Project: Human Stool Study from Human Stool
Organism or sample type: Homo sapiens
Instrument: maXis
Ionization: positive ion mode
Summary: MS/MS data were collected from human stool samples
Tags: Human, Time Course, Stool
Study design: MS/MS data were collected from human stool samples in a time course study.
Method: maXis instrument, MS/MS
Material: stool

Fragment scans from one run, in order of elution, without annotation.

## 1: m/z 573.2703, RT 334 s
  Ion m/z Intensity
-------------------
 110.0701       123
 120.0799        72
 130.0653       999
 131.1187        77
 141.0697        79
 155.0654        80
 166.0840        78
 185.1344        76
 223.0400        79
 266.0728        74
 283.1701        73
 287.0556       132
 287.1468        76
 292.1375        91
 299.0974       127
 301.1141       164
 302.1216        81
 313.0890        85
 317.1133       189
 318.1245       113
 319.1296       152
 337.2087        80
 367.2614        80
 379.0918        99
 394.0162        77
 398.1952       104
 406.0575       116
 420.3167        76
 423.2397        79
 426.2028       253
 427.2010       151
 444.2137       691
 445.2201       161
 450.1789        74
 455.5001        86
 528.1564        80

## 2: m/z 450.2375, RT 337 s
  Ion m/z Intensity
-------------------
  57.9962        83
 110.0731        98
 136.0787        89
 141.1120        83
 154.0604        93
 164.0787        95
 167.0943        84
 177.1040        86
 180.1005        88
 184.0782        92
 189.0931       105
 211.1357        92
 243.0928        82
 255.0420        92
 271.1678        87
 273.1189        82
 274.2205       157
 274.9154        97
 313.1965       175
 322.7047        82
 323.2238       110
 325.1534       999
 326.1590        92
 327.1638       103
 331.2172       133
 332.2101        86
 333.2544        82
 342.2334       100
 359.0879       118
 366.1306       106
 381.1299        83
 430.3300       309
 430.4301        87
 431.3318       211
 432.3498        96
 448.1816       125

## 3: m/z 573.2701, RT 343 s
  Ion m/z Intensity
-------------------
 130.0654       999
 131.0700       181
 155.0722       143
 166.0794        90
 175.1520        98
 261.0671       120
 273.0138       116
 279.0819       155
 301.1300       135
 304.1772        89
 307.0440        90
 315.1144        92
 319.1265       424
 319.1657       115
 341.1955        93
 348.2166        94
 357.0855       111
 364.0342        90
 386.1563        92
 398.2042       290
 399.2122        94
 400.1672       144
 400.4577       119
 408.1913       103
 411.2899       173
 426.2065       413
 427.2041       135
 442.1341        92
 444.2128       989
 445.2136       289
 446.1715       119
 446.2252       154
 475.6744        96
 479.0272        98
 553.2427       251
 571.2532       233

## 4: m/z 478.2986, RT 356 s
  Ion m/z Intensity
-------------------
 120.9887       145
 130.0646       145
 131.0457       143
 139.0816       138
 141.0128       155
 149.0262       155
 151.1106       136
 159.0409       141
 160.0778       145
 166.0502       166
 176.0881       155
 200.9193       136
 204.0987       149
 206.9312       138
 227.1013       175
 261.1862       138
 264.1500       138
 280.0941       153
 285.1975       141
 287.0227       136
 299.1882       145
 325.0680       138
 335.7227       162
 342.2319       162
 355.1722       134
 364.0567       145
 367.7754       162
 380.3326       999
 381.3332       390
 382.3387       158
 383.3450       196
 398.3433       390
 399.3470       209
 411.1003       149
 421.1684       134
 433.1850       147

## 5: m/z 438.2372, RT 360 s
  Ion m/z Intensity
-------------------
 126.0945       145
 128.1042       216
 130.0661       999
 134.1056       168
 137.0565       149
 138.1267       130
 140.0691       130
 166.0820       431
 169.1309       329
 169.1586       142
 170.1321       147
 173.1281       209
 184.9286       174
 202.1721       136
 207.0649       195
 219.1383       147
 220.1664       155
 242.0894       176
 251.0168       155
 252.9573       140
 259.0797       147
 273.0660       132
 274.1939       161
 291.1677       268
 294.8305       132
 309.1790       203
 309.8294       149
 321.1340       132
 325.2542       151
 340.2182       189
 347.1413       145
 347.1857       151
 375.2192       161
 388.0958       153
 393.0219       159
 423.1407       161

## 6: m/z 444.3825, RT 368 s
  Ion m/z Intensity
-------------------
  91.0534        38
 120.0830        35
 123.0747        35
 145.1031        38
 151.0425        36
 151.1668        38
 174.0068        39
 221.0257        35
 225.0451        40
 241.0496        42
 241.1391        36
 247.1363        35
 250.1013        35
 253.1187        37
 273.0793        66
 281.1936        40
 283.0828        34
 293.9951        34
 295.3156        36
 316.2726        34
 329.1015        40
 330.8925        36
 335.0747        37
 340.1441        36
 341.1200        34
 343.1348        35
 349.0366        35
 357.2469        38
 359.2522        34
 372.2682        36
 379.0595        39
 401.0703        34
 406.0938        38
 410.1033        36
 424.1720        39
 444.3828       999

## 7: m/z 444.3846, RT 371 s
  Ion m/z Intensity
-------------------
  77.9916       118
 118.0830        90
 121.1067        90
 127.0086        99
 127.9670        93
 137.0402        98
 138.0683        96
 150.0226       110
 184.1319       104
 191.9813       107
 219.0940        93
 219.1411        91
 225.0061       109
 233.1711       109
 235.0720        91
 247.1204       117
 249.0835       106
 271.0659        91
 273.2137       107
 273.2368        99
 274.1016       104
 278.0682        93
 283.0658        99
 305.9230        94
 313.1516        96
 326.9807        93
 329.0507        93
 330.8163       114
 341.1710        99
 347.9675       104
 348.0565       109
 349.1105       106
 359.2360        99
 427.2927       104
 429.2220        94
 444.3845       999

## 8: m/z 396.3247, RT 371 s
  Ion m/z Intensity
-------------------
 100.9735       143
 107.0627       132
 144.0783       128
 165.0244       150
 168.1003       124
 180.9522       152
 183.0465       128
 189.0710       126
 191.9655       126
 195.0526       139
 198.0247       145
 205.0366       158
 206.1168       124
 207.1369       150
 213.0691       128
 222.1202       154
 252.7675       145
 261.0735       189
 267.0977       128
 279.0768       152
 285.0893       137
 300.1513       173
 308.1591       130
 311.8865       141
 313.2022       225
 314.8705       143
 320.1479       134
 321.1267       158
 334.2598       132
 342.1079       154
 343.8344       128
 351.1620       132
 355.2018       126
 376.1591       143
 387.1329       126
 396.3250       999

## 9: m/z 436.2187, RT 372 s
  Ion m/z Intensity
-------------------
  51.0005        90
 103.0574        88
 115.9543        96
 116.0510       103
 120.0829        96
 124.0733        87
 127.0938        91
 130.0639       125
 131.0706        95
 144.0459       999
 145.0455       204
 145.1018        88
 163.1174        92
 164.0275        87
 168.0874        85
 186.0547       109
 199.1479        91
 202.1268        92
 219.0764       105
 229.0792       106
 246.0779        87
 262.1183        92
 267.0847        95
 289.1547       132
 293.1851       227
 298.0646        91
 307.1201        95
 310.1639        94
 311.1395       118
 325.7310        85
 331.1562        90
 359.6588        98
 371.0415        95
 373.3271        91
 434.1283        88
 434.2484       101

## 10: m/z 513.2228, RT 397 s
  Ion m/z Intensity
-------------------
 163.0719        81
 175.1176        83
 257.0234        92
 264.0821        88
 269.0554       116
 270.0345        83
 293.0619       118
 301.1062       111
 313.1785       100
 326.1763        83
 331.2210        81
 348.0865        84
 350.1589        87
 369.2368       105
 375.1847        87
 377.1046       125
 378.1591        91
 379.1620        84
 396.1373        81
 397.1666        93
 403.1295       434
 403.2986        88
 404.0869        82
 404.1374       189
 421.1378       313
 422.2214       105
 447.7859        81
 450.7292       101
 477.1978       710
 478.2050       255
 479.2119       102
 487.3899        88
 488.6941        92
 495.2141       999
 496.2138       258
 513.2219       614

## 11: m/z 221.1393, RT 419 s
  Ion m/z Intensity
-------------------
  78.9920        75
  93.0406       106
  97.9930       121
 101.9548       144
 107.0496       123
 108.0545        99
 112.0496       125
 115.0616        65
 118.0379        71
 119.9569       105
 121.0299       301
 123.0131        63
 126.9798       101
 132.9024        77
 135.0166        93
 135.0428       241
 135.9328        60
 136.9312        82
 149.0244       999
 150.0254        75
 158.9508        82
 159.9800        99
 161.1436       118
 163.0467        65
 164.0508       127
 167.1073       110
 172.0095       103
 173.1323       148
 174.9838        77
 195.9411        80
 199.0614        62
 203.1430        99
 204.9887        60
 207.0286        75
 216.9315       101
 216.9754        97

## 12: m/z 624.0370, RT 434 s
  Ion m/z Intensity
-------------------
 124.0807        37
 125.9893        33
 166.0899        30
 175.0493        23
 245.9333        21
 279.0339        23
 289.9445        29
 290.9256        32
 293.9235        26
 306.9393        23
 311.9484        31
 329.9584        39
 331.9525        54
 333.9540        21
 335.0747        21
 346.0572        25
 373.9650        29
 386.0116        22
 393.9724        52
 395.9587        27
 413.9702        34
 415.9733        26
 455.9814        77
 475.9905        57
 477.9913        46
 492.5820        20
 540.0089       130
 541.0181        47
 558.0154        27
 622.0288       999
 622.1130        50
 624.0301        21

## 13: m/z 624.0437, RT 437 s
  Ion m/z Intensity
-------------------
 103.0072        25
 125.9873        34
 166.0970        23
 185.9505        22
 204.9689        27
 227.9938        21
 233.8065        22
 245.9347        29
 285.9500        22
 287.9670        21
 289.9400        33
 331.3815        21
 331.9564        25
 348.2170        21
 351.9613        36
 352.9530        21
 353.9562        36
 358.1573        23
 393.9709        83
 413.9791        68
 415.9695        50
 427.2036        21
 437.2331        21
 455.9866        30
 457.9941        23
 475.9955        62
 477.9955       106
 478.9972        29
 494.0178        29
 540.0070       164
 540.1285        39
 558.0172        41
 621.9242        24
 622.0285       999
 622.1400        45
 622.3655        26

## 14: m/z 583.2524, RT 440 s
  Ion m/z Intensity
-------------------
 127.0358       131
 132.0855       125
 144.0767       149
 155.1223       127
 175.0968       215
 176.0714       147
 176.1505       131
 182.0988       133
 199.9542       129
 231.0879       127
 259.0897       125
 273.0796       195
 280.1410       137
 283.0663       139
 293.0892       133
 297.1219       999
 298.1301       191
 299.1389       129
 331.2118       195
 350.9483       137
 369.0654       171
 370.1927       141
 370.4108       125
 371.0614       129
 387.4231       137
 410.1903       139
 412.3913       203
 414.4445       147
 416.3567       125
 465.2111       155
 479.9066       127
 503.7581       165
 520.6320       145
 555.2884       143
 578.7452       129
 583.2534       659

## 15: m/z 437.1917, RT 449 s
  Ion m/z Intensity
-------------------
 107.0873       155
 108.0913       132
 120.9229       135
 147.0886       137
 162.1084       146
 173.0821       137
 175.1094       162
 175.1515       135
 180.0788       155
 185.0148       180
 190.0560       150
 200.0464       162
 204.0642       162
 223.0779       171
 224.0944       137
 234.1462       137
 237.1120       166
 240.9195       171
 251.1635       137
 251.8864       155
 252.0346       274
 255.9088       139
 260.1138       146
 268.1195       135
 281.1891       137
 287.1097       132
 303.1348       198
 308.1414       141
 310.9532       148
 325.2896       135
 328.9891       139
 339.8575       144
 353.1627       157
 362.8434       176
 379.1216       150
 437.1909       999

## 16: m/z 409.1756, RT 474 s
  Ion m/z Intensity
-------------------
 131.0869        82
 135.1145        63
 145.1086        74
 156.0845        81
 166.0735        60
 173.0409        63
 190.0704        68
 191.1709        81
 194.8881        60
 203.0695        64
 231.1818        64
 237.2445        64
 240.2373        80
 242.1870        66
 244.0932        60
 250.1174        60
 251.1527        63
 255.2075        63
 265.0234        66
 267.9503        69
 291.1127        63
 297.2663        65
 304.1117        62
 309.2525       180
 310.2633        88
 314.1663        77
 316.1353        68
 328.1744        68
 341.2380        82
 355.2590       112
 364.1635        69
 382.2217        63
 385.1613        60
 387.2200        61
 395.0983        61
 409.1746       999

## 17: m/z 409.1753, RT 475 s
  Ion m/z Intensity
-------------------
  65.9344       113
 145.0994       103
 148.0405       117
 149.0701       128
 177.0620       130
 185.1345       140
 185.1534        97
 185.8763       138
 186.0227        98
 197.1367       103
 205.0173       102
 212.1278       120
 230.8766       120
 240.2297        98
 241.0685       102
 243.1128       130
 254.1987       102
 271.0797       112
 275.0476        97
 279.2104       105
 283.1401        98
 306.2751       102
 310.2630       188
 319.2957       123
 321.2139        98
 322.9075       100
 331.0522       105
 340.1703       115
 341.2283        98
 348.7698       105
 355.2623       314
 362.2126       140
 373.2704       132
 386.8680       315
 395.3472       102
 409.1736       999

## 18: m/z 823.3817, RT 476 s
  Ion m/z Intensity
-------------------
 117.0961        37
 163.0341        34
 195.1046        44
 198.1707        33
 204.0962        35
 217.0809        35
 257.1291        37
 273.1915        33
 299.1371        36
 303.1189        64
 305.1073        36
 322.0615        34
 366.0892        35
 373.2973        35
 387.2199        37
 409.1753       126
 409.9893        37
 410.8790        46
 422.8719        33
 435.2838        34
 437.1936       999
 437.2466        80
 438.1940       390
 439.3214        39
 440.1913        40
 449.2769        33
 457.1393        39
 470.2885        40
 493.6643        37
 584.2676        34
 591.3664        36
 630.7891        43
 637.8831        34
 678.5848        34
 722.9483        34
 752.3535        37

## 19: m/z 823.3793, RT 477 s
  Ion m/z Intensity
-------------------
 119.0898        40
 126.0967        44
 163.0773        39
 173.0844        42
 180.1008        47
 186.0878        41
 190.1253        51
 198.0505        42
 201.1254        53
 243.2431        41
 258.1183        43
 290.2146        40
 292.1140        43
 293.1137        43
 310.1838        57
 331.2332        50
 335.1155        40
 336.1133        43
 367.1666        40
 375.0778        52
 409.1711       111
 409.1826        48
 409.2815        40
 421.2550        52
 437.1933       999
 438.1946       330
 439.2034        87
 440.1809        40
 463.2544        42
 537.3743        43
 550.2186        43
 575.2223        46
 576.6343        42
 615.5264        42
 629.7963        57
 724.2855        41

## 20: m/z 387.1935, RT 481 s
  Ion m/z Intensity
-------------------
 107.0901       111
 119.0869       203
 133.1030       191
 145.1000       280
 147.1188       836
 148.1195       178
 157.1028       147
 159.1142       157
 161.1326       210
 165.1288       150
 173.1326       150
 175.0157       547
 185.1310       115
 187.1487       172
 197.1302       180
 199.1458       281
 211.1494       170
 213.1636       200
 217.1180       115
 217.1517       130
 225.1235       139
 231.0753       222
 231.1711       150
 243.1339       183
 243.1763       121
 245.1165       122
 255.2023       145
 261.1698       135
 275.0655       133
 276.0696       121
 307.2444       458
 325.2538       999
 331.1305       700
 335.2346       187
 353.2479       387
 371.2574       208

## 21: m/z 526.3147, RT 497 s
  Ion m/z Intensity
-------------------
 105.0720       163
 107.0880       159
 119.0858       129
 145.0998       444
 147.1150       262
 149.1328       188
 154.0494       191
 159.1155       208
 161.1336       292
 175.1493       158
 189.1645       121
 199.1476       250
 201.1637       349
 203.1445       194
 211.1493       161
 213.1621       150
 215.1790       204
 218.0811       214
 225.1642       175
 227.1781       234
 229.1588       118
 236.0907       398
 243.1728       130
 273.1841       125
 297.2558       190
 309.2583       999
 310.2597       137
 321.2582       191
 322.2621       127
 337.2538       194
 339.2681       352
 355.2649       335
 356.2653       222
 373.2711       135
 382.2003       122
 492.3095       528

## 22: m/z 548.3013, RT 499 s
  Ion m/z Intensity
-------------------
 119.0841        65
 136.0882        69
 145.0735        86
 162.1395        67
 169.0247        72
 185.0129        66
 186.1393        67
 235.2159        74
 240.9698        66
 243.0726        67
 269.0480        65
 297.1499        73
 307.0619        90
 312.2737        65
 320.1916        77
 339.2670        84
 350.1634        84
 357.2175        75
 366.9304        66
 379.1772        69
 387.1497        83
 404.1462        70
 437.1883       117
 438.1996        81
 449.1086        73
 510.0960        76
 511.0905        90
 515.2988       105
 528.0973        72
 529.0945       125
 530.2888       137
 531.2925        80
 532.2166        67
 532.3025       112
 546.1125        81
 548.2980       999

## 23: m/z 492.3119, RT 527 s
  Ion m/z Intensity
-------------------
  76.8933       112
 104.1052       102
 137.0406       110
 147.1157       176
 154.0489       118
 174.0491       108
 179.0513       110
 190.0705       118
 192.0641       183
 196.0591       380
 198.0661       157
 200.1596       104
 211.1562       104
 213.0233       107
 214.1182       117
 216.1465       151
 242.1191       157
 256.9220       110
 270.1469       155
 329.8815       104
 348.1651       165
 348.6623       117
 354.0649       118
 354.2451       447
 355.1055       113
 356.2481       108
 357.2926       104
 372.2525       999
 373.2510       360
 427.0598       113
 434.6889       115
 437.2027       144
 454.1550       112
 454.1862       121
 472.3088       254
 473.1900       112

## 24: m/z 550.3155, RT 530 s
  Ion m/z Intensity
-------------------
 104.1133        51
 107.0847        41
 135.1185        42
 140.0676        67
 176.0321        42
 182.9424        47
 184.0699        77
 186.1313        47
 191.9855        42
 202.1586        41
 228.0555        44
 235.0485        49
 255.2088        48
 259.1317        40
 265.2147        45
 265.9046        44
 299.0858        52
 336.1062        76
 350.0930        43
 357.0074        47
 362.2320        43
 368.1310        56
 424.2551        44
 440.1728        45
 462.9894        51
 473.2014        52
 486.2598        54
 503.2622        42
 514.3043        56
 532.3020       239
 533.3058       158
 534.3303        48
 542.2422        44
 547.3643        41
 548.2928       100
 550.3160       999

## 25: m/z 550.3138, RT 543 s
  Ion m/z Intensity
-------------------
  97.9939       136
 102.0591       153
 122.0252       143
 122.1020       168
 133.0628       138
 133.0857       145
 140.0706       164
 148.0429       343
 162.0558       166
 166.0501       999
 184.9856       147
 203.1486       175
 206.2000       151
 226.9368       134
 253.9830       134
 257.0811       136
 309.0676       153
 311.1854       134
 325.2117       166
 340.0418       134
 344.6612       141
 357.1983       134
 366.1270       138
 383.1507       149
 396.8225       141
 435.1776       205
 439.1967       141
 460.3192       145
 474.2043       134
 479.2362       155
 505.2729       138
 506.1970       138
 532.3066       249
 546.9124       147
 548.3193       141
 550.3142       703

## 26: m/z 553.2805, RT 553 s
  Ion m/z Intensity
-------------------
 149.1356        48
 151.0765        35
 155.0124        55
 269.1292        76
 293.2018        39
 317.3662        35
 326.1910        36
 329.1920        36
 331.1424        43
 364.9716        35
 403.7582        41
 423.2539        41
 435.2465        47
 436.2074        36
 438.2505        36
 449.2335        39
 452.2632        46
 453.2602       160
 454.2740        75
 463.9129        36
 495.2794       106
 496.2719        36
 507.2536        60
 510.2595        42
 515.7857        50
 522.2621        61
 523.2659       147
 524.2729        61
 525.2866       348
 526.2886       160
 527.2863        53
 532.3049        43
 536.2742        36
 538.2533        84
 551.3116        60
 553.2795       999

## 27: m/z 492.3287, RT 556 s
  Ion m/z Intensity
-------------------
 104.1099       166
 109.0984        48
 125.0022       167
 135.0513        54
 136.9361        56
 148.0412        48
 152.9907        48
 153.0448        48
 154.0530        59
 165.0867        64
 178.0453        69
 184.0737       999
 194.0481        53
 196.0610       129
 198.1510        48
 217.1122        78
 241.1178        58
 258.1084        89
 287.1713        49
 313.2681        47
 340.2729        55
 356.2609       346
 357.2609       136
 358.2612        62
 371.6591        67
 372.2466        67
 374.2700       529
 375.2666        72
 376.2732        75
 377.2171        49
 419.2619        59
 438.0728        50
 472.3113        95
 474.3644        46
 478.3177       105
 489.3470        48

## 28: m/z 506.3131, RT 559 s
  Ion m/z Intensity
-------------------
  45.9794        46
  75.9082        48
 123.0793        46
 154.0523        50
 178.0552        44
 184.0730        62
 190.9154        42
 192.0486        70
 193.0361        46
 195.0045        47
 209.0528        45
 213.1539        48
 223.1173        47
 229.9141        42
 234.9537        42
 240.0418        47
 244.1304        44
 264.1007        71
 269.0088        50
 283.1267        47
 284.0975        54
 291.0989        49
 313.2403        48
 328.2289       715
 329.2342        91
 330.2304        59
 337.1999        51
 346.2376       999
 347.2403       206
 353.1962        43
 367.3035        48
 374.1916        66
 401.0590        60
 408.2684        42
 445.2157        45
 504.3699        45

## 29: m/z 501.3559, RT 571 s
  Ion m/z Intensity
-------------------
 146.1068       117
 148.0383       112
 154.9710       106
 167.0376       117
 186.9043        98
 191.1163        89
 201.1022        91
 206.0837       104
 210.0220        82
 216.1127       117
 229.9678        86
 230.0854       101
 250.0790       175
 259.1052        82
 266.0949        91
 281.1361       110
 292.1470        83
 311.2094        95
 322.2034        83
 327.1820       128
 337.2139        82
 339.2928        85
 342.2465        86
 344.2805        91
 344.8045        82
 369.0341       110
 372.3752        92
 382.9049        83
 385.0511        82
 399.2091        83
 417.6792        92
 443.2404        91
 477.9785        83
 483.2077       107
 499.3537        91
 501.3515       999

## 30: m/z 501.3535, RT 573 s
  Ion m/z Intensity
-------------------
  92.0518        89
 130.9773       102
 133.0510        92
 141.0197       113
 146.9802       135
 148.0365       232
 162.0529        96
 164.0351       117
 170.0646       101
 198.9768        89
 211.0631        89
 226.1076        99
 228.9801        89
 232.0611       151
 237.1152        94
 250.0685        96
 251.0670        92
 279.0070       117
 280.1902        92
 312.9018       113
 325.0784       119
 341.1819       104
 350.2206        98
 357.1375       104
 365.2368        91
 365.9475        95
 379.1373       122
 403.1904       114
 404.1848       101
 431.2669       105
 432.3202        92
 439.0707        91
 481.2825        91
 489.0496       104
 499.3658        95
 501.3541       999

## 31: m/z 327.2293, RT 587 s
  Ion m/z Intensity
-------------------
  89.0595       100
  98.9820        70
 109.0961        70
 119.0896       111
 121.1045        81
 137.0053       142
 138.0169       106
 149.1353        93
 151.0763        77
 157.0192        76
 171.0407        95
 173.1320        73
 184.0646        73
 184.9907        76
 189.0382        77
 190.9973        87
 191.0962        87
 195.0680        93
 198.9713        96
 199.1508        81
 201.1727       102
 215.0905        76
 225.1314        76
 229.0764        73
 240.1059        74
 257.1412        84
 263.8968        71
 269.0962        76
 271.0725        92
 289.1244        71
 293.1332        71
 309.0916        74
 310.1758        73
 325.2067       224
 325.2721        80
 327.2303       999

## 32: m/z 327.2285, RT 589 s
  Ion m/z Intensity
-------------------
  97.1024        65
 101.9464        98
 105.0667        74
 109.0378        82
 121.1044        77
 123.1164       101
 125.0471        65
 135.0462        91
 137.0215        70
 139.0075        91
 148.1222        64
 159.0064        98
 165.1220        66
 167.0349        64
 171.0717        83
 175.0621        69
 177.9406        77
 179.0825        70
 185.0067        77
 189.1446        73
 195.0817        87
 195.1150        64
 203.1764       144
 217.0860        66
 223.1432        64
 226.9541        78
 230.1997        76
 243.1243        66
 255.2129        76
 257.0676        70
 263.2005        74
 270.0391        65
 282.0765        85
 286.0733        65
 325.2156       246
 327.2291       999

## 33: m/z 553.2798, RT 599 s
  Ion m/z Intensity
-------------------
 119.0863        28
 184.0740        48
 195.1068        29
 196.0826        32
 198.9740        33
 225.1164        28
 231.1660        28
 252.1548        30
 263.1846        27
 277.2110        67
 279.0535        32
 301.1420        80
 316.1379        26
 413.2173        51
 431.2350        31
 432.2278        46
 434.0371        28
 436.2327        32
 449.2283        72
 450.2340        30
 451.2112        40
 451.2730        35
 452.2573        37
 495.2718        37
 497.2689        37
 513.2252        31
 522.2584        35
 523.2695       271
 524.2723       151
 525.2823        59
 526.2880        50
 527.2776        32
 535.2797        59
 551.2592        49
 551.3522        99
 553.2792       999

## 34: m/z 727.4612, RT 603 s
  Ion m/z Intensity
-------------------
  95.0877        45
  96.0886        47
 121.0958        45
 134.0664        43
 210.1228        46
 240.1644        49
 257.0997        59
 273.1908        44
 284.9941        49
 285.0995        54
 300.1514        50
 309.1649        47
 324.2297        43
 333.0581        51
 343.2229        45
 349.1552        43
 375.2544        45
 399.2171        49
 413.2387        53
 415.2029        44
 416.2465        47
 419.1904        53
 427.4161        43
 437.2142        43
 458.0907        49
 464.2440        46
 508.2510        43
 542.7218        45
 548.3441        44
 549.2009        45
 556.7451        43
 561.6148        43
 635.3487        48
 684.4313        56
 693.4714        49
 727.4599       999

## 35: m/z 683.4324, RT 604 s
  Ion m/z Intensity
-------------------
 109.1027        28
 111.0795        30
 133.0855        30
 134.0872        30
 153.0175        29
 171.0668        28
 181.1235        29
 209.1300        30
 213.0112        36
 240.1399        29
 245.2399        44
 249.1150        29
 259.1533        33
 274.1247        31
 275.1509        28
 309.1790        36
 318.0566        35
 339.1841        28
 340.3419        38
 343.1643        34
 345.2588        28
 352.1703        28
 355.0709        29
 362.1475        28
 373.1506        42
 373.2005        29
 385.0825        29
 403.1867        51
 426.3033        41
 433.2016        30
 479.1963        33
 508.8338        31
 534.2604        53
 560.1603        34
 567.0831        29
 683.4329       999

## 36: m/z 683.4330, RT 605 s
  Ion m/z Intensity
-------------------
 109.1022        44
 133.0877        44
 134.0894        39
 135.1133        45
 157.0939        38
 161.1407        35
 177.1090        35
 199.0918        35
 211.1237        38
 232.1765        38
 251.1866        60
 308.1625        36
 320.9236        38
 323.2424        39
 328.6829        41
 330.2416        44
 335.1197        52
 345.1883        35
 348.2567        39
 351.2753        43
 359.2818        47
 366.3164        41
 373.1511        39
 376.1744        41
 405.2325        44
 405.3405        35
 421.1515        35
 431.2188        38
 534.2606        37
 565.3184        40
 569.2621        36
 594.2394        38
 595.1216        35
 608.7717        39
 622.7900        35
 683.4308       999

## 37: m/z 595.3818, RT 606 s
  Ion m/z Intensity
-------------------
 126.0494        25
 149.0264        42
 149.1328        43
 155.0708        29
 166.0448        24
 175.0412        28
 192.2410        23
 198.1281        33
 199.0947        26
 200.1073        23
 205.0935        27
 230.1154        36
 231.1055        32
 235.1268        25
 246.9829        27
 267.1887        24
 271.1542        30
 275.1523        30
 284.1537        24
 301.1442       130
 311.1707        30
 317.2039        35
 317.2487        26
 319.2224       254
 320.2317        32
 321.2335        27
 327.2378        40
 353.1891        25
 391.1009        24
 435.4172        26
 475.2011        27
 486.5468        23
 491.7920        24
 509.2709        29
 520.2227        29
 595.3805       999

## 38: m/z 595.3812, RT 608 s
  Ion m/z Intensity
-------------------
 126.0875        27
 137.0845        27
 148.0789        31
 166.0948        31
 167.0300        28
 175.0283        32
 179.0802        57
 184.0270        30
 189.1668        32
 191.1431        38
 192.0566        30
 200.1002        27
 214.1268        26
 277.2206        37
 285.1501        27
 301.1419       105
 303.1368        28
 316.1489        27
 316.7288        27
 319.2247       134
 319.3703        28
 320.2280        52
 324.9749        35
 325.2186        36
 327.1996        40
 327.2270        31
 347.1566        27
 348.1756        29
 359.1053        35
 372.2107        29
 373.2506        31
 418.0982        27
 419.2044        30
 430.7723        31
 501.8945        27
 595.3793       999

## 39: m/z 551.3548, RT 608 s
  Ion m/z Intensity
-------------------
 105.1158        28
 119.0897        30
 124.0889        26
 142.0607        44
 156.0751        33
 199.0959        27
 200.0974        31
 216.1005        30
 225.1465        28
 254.1412        26
 257.1590        35
 271.1653        25
 287.1615        41
 301.1378        45
 309.2316        25
 314.0671        28
 335.1912        27
 355.2017        26
 413.2115        42
 423.3618        25
 432.2422        27
 449.2433        27
 451.2135        30
 452.2583        25
 461.2569        35
 465.2399        36
 475.2298        30
 518.3164        25
 523.2648        54
 525.2854        25
 525.3174        25
 535.3318        28
 536.3138        30
 549.3713        34
 549.7092        26
 551.3542       999

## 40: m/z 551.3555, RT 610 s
  Ion m/z Intensity
-------------------
 146.1069        32
 156.0756        52
 163.1454        27
 184.0712        81
 186.0819        41
 247.0362        28
 263.1590        27
 290.0852        28
 301.1752        52
 310.9536        28
 311.1920        28
 317.1357        27
 318.9578        27
 322.1943        27
 323.1258        27
 323.2554        35
 325.8030        30
 327.2243        38
 331.2252        27
 341.3145        40
 367.3129        32
 397.1230        30
 425.2108        27
 433.2726        32
 453.2626        46
 461.1869        31
 461.2567        30
 465.2477        31
 509.2579        60
 512.7513        28
 523.2717        43
 524.2592        32
 525.2855        78
 526.2928        45
 532.2758        28
 551.3538       999
